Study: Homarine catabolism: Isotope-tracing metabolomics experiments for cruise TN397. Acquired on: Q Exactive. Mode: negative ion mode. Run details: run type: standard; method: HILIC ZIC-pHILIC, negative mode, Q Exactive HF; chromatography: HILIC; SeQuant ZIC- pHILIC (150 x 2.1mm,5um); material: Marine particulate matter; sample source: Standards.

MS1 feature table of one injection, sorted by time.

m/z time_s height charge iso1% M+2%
139.050 405 2.0e5 - - -
134.046 405 1.6e5 - - -
97.065 405 1.6e5 - - -
161.046 405 1.6e5 - - -
179.057 405 1.6e5 - - -
104.024 405 1.6e5 - - -
94.040 405 1.5e5 - - -
153.066 405 1.5e5 - - -
158.047 405 1.4e5 - - -
202.073 405 1.4e5 - - -
142.050 405 1.4e5 - - -
135.055 405 1.3e5 - - -
127.050 405 1.3e5 - - -
133.040 405 1.2e5 - - -
164.082 405 1.2e5 - - -
200.094 405 1.2e5 - - -
178.062 405 1.1e5 - - -
133.059 405 1.1e5 - - -
266.115 405 1.1e5 - - -
185.083 405 1.1e5 - - -
173.046 405 1.1e5 - - -
151.062 405 1.1e5 - - -
191.093 405 1.1e5 - - -
160.051 405 1.1e5 - - -
119.024 405 1.0e5 - - -
123.019 405 1.0e5 - - -
76.003 405 9.8e4 - - -
110.024 405 9.5e4 - - -
95.060 405 9.3e4 - - -
108.032 405 8.7e4 - - -
80.024 405 8.7e4 - - -
137.024 405 8.6e4 - - -
115.050 405 8.3e4 - - -
149.083 405 8.0e4 - - -
188.057 405 7.9e4 - - -
126.904 405 7.5e4 - - -
108.044 405 7.2e4 - - -
61.004 405 6.7e4 - - -
193.073 405 6.6e4 - - -
174.067 405 6.4e4 - - -
176.082 405 6.4e4 - - -
156.056 405 6.0e4 - - -
191.057 405 6.0e4 - - -
142.040 405 5.2e4 - - -
228.089 405 4.8e4 - - -
165.041 405 4.2e4 - - -
61.027 406 1.3e5 - - -
174.078 406 1.2e5 - - -
148.062 406 1.0e5 - - -
216.089 406 9.8e4 - - -
204.089 406 9.8e4 - - -
120.019 406 8.3e4 - - -
85.040 406 7.0e4 - - -
203.093 406 6.9e4 - - -
93.045 406 6.5e4 - - -
119.034 407 6.1e4 - - -
199.170 408 5.7e4 - - -
210.078 408 4.8e4 - - -
248.766 408 4.7e4 - - -
252.884 409 2.0e5 - - -
254.882 409 2.0e5 - - -
178.844 409 1.7e5 - - -
180.841 409 1.6e5 - - -
225.972 409 9.8e4 - - -
227.970 409 8.7e4 - - -
142.916 410 4.3e5 - - -
76.987 410 2.8e5 - - -
140.918 412 3.8e5 - - -
303.682 412 7.1e4 - - -
104.034 412 3.5e4 - - -
165.019 413 6.4e4 - - -
239.140 413 5.8e4 - - -
61.115 414 2.7e5 - - -
74.993 415 6.7e4 - - -
61.027 416 1.1e5 - - -
61.009 416 5.7e4 - - -
66.009 417 3.3e5 - - -
114.935 417 9.5e4 - - -
215.009 417 6.3e4 - - -
80.024 417 5.6e4 - - -
116.933 417 4.7e4 - - -
101.005 417 4.5e4 - - -
146.072 418 4.9e5 - - -
213.088 418 5.4e4 - - -
76.987 420 3.0e5 - - -
138.030 420 9.1e4 - - -
85.040 420 8.0e4 - - -
61.222 420 5.2e4 - - -
129.055 420 4.4e4 - - -
117.928 420 4.3e4 - - -
117.045 420 4.0e4 - - -
114.935 421 7.5e4 - - -
157.011 421 5.6e4 - - -
112.014 421 5.0e4 - - -
131.090 422 1.8e5 - - -
80.011 422 4.8e4 - - -
142.040 422 3.9e4 - - -
61.036 423 8.4e4 - - -
134.894 423 5.4e4 - - -
235.954 424 9.8e4 - - -
188.093 424 7.8e4 - - -
90.027 424 6.5e4 - - -
104.024 426 1.0e5 - - -
61.037 426 7.0e4 - - -
199.170 426 5.0e4 - - -
222.970 426 3.5e4 - - -
151.050 427 4.8e4 - - -
154.947 428 1.3e5 - - -
61.969 428 4.2e4 - - -
185.045 429 1.3e5 - - -
248.766 429 6.0e4 - - -
188.057 429 5.4e4 - - -
94.931 429 4.6e4 - - -
239.113 429 3.5e4 - - -
173.957 430 5.7e4 - - -
100.970 430 5.3e4 - - -
283.637 430 3.6e4 - - -
141.055 431 7.3e4 - - -
120.019 432 7.2e4 - - -
90.009 433 3.1e5 - - -
135.067 433 3.0e5 - - -
175.062 433 3.0e5 - - -
179.057 433 1.3e5 - - -
185.083 433 8.7e4 - - -
140.071 433 8.0e4 - - -
154.061 433 7.4e4 - - -
109.051 433 7.4e4 - - -
191.093 433 7.2e4 - - -
156.056 433 7.1e4 - - -
191.057 433 6.9e4 - - -
201.089 433 5.9e4 - - -
158.072 433 5.7e4 - - -
192.089 433 3.8e4 - - -
94.004 433 3.6e4 - - -
199.073 433 3.5e4 - - -
68.024 434 5.6e4 - - -
238.128 434 4.7e4 - - -
61.011 434 4.3e4 - - -
142.040 434 4.0e4 - - -
100.003 434 5.1e4 - - -
112.014 434 4.5e4 - - -
157.011 434 4.0e4 - - -
96.019 434 3.6e4 - - -
172.957 435 4.0e5 - - -
114.935 436 8.0e4 - - -
117.928 436 5.4e4 - - -
61.027 438 7.3e4 - - -
174.067 438 6.3e4 - - -
239.113 440 3.7e4 - - -
95.951 441 3.7e5 - - -
61.115 441 2.5e5 - - -
264.109 441 1.1e5 - - -
300.980 441 5.2e4 - - -
79.029 441 4.8e4 - - -
94.048 442 1.7e5 - - -
471.943 442 1.3e5 - - -
204.088 442 9.7e4 - - -
80.011 442 5.4e4 - - -
187.073 442 4.2e4 - - -
210.078 443 5.0e4 - - -
134.035 445 4.9e5 - - -
163.062 445 4.9e5 - - -
150.066 445 3.1e5 - - -
149.046 445 2.0e5 - - -
161.046 445 1.4e5 - - -
202.073 445 1.3e5 - - -
160.062 445 1.3e5 - - -
225.089 445 1.2e5 - - -
148.062 445 1.2e5 - - -
216.089 445 1.1e5 - - -
94.004 445 1.1e5 - - -
191.093 445 1.1e5 - - -
123.019 445 9.1e4 - - -
213.089 445 8.5e4 - - -
164.046 445 7.7e4 - - -
150.030 445 7.2e4 - - -
142.040 445 7.1e4 - - -
188.057 445 7.0e4 - - -
203.093 445 5.8e4 - - -
117.045 445 5.7e4 - - -
155.035 445 4.0e4 - - -
105.045 446 4.8e5 - - -
66.009 446 4.5e5 - - -
111.055 446 3.5e5 - - -
157.051 446 3.3e5 - - -
100.039 446 2.2e5 - - -
84.019 446 1.7e5 - - -
94.040 446 1.4e5 - - -
139.050 446 1.2e5 - - -
201.078 446 9.0e4 - - -
126.030 446 7.8e4 - - -
72.992 446 7.5e4 - - -
115.050 446 7.4e4 - - -
73.016 446 5.8e4 - - -
178.073 446 4.5e4 - - -
114.935 446 4.3e4 - - -
61.027 447 1.0e5 - - -
110.024 447 5.8e4 - - -
123.978 447 3.8e4 - - -
124.971 448 6.9e4 - - -
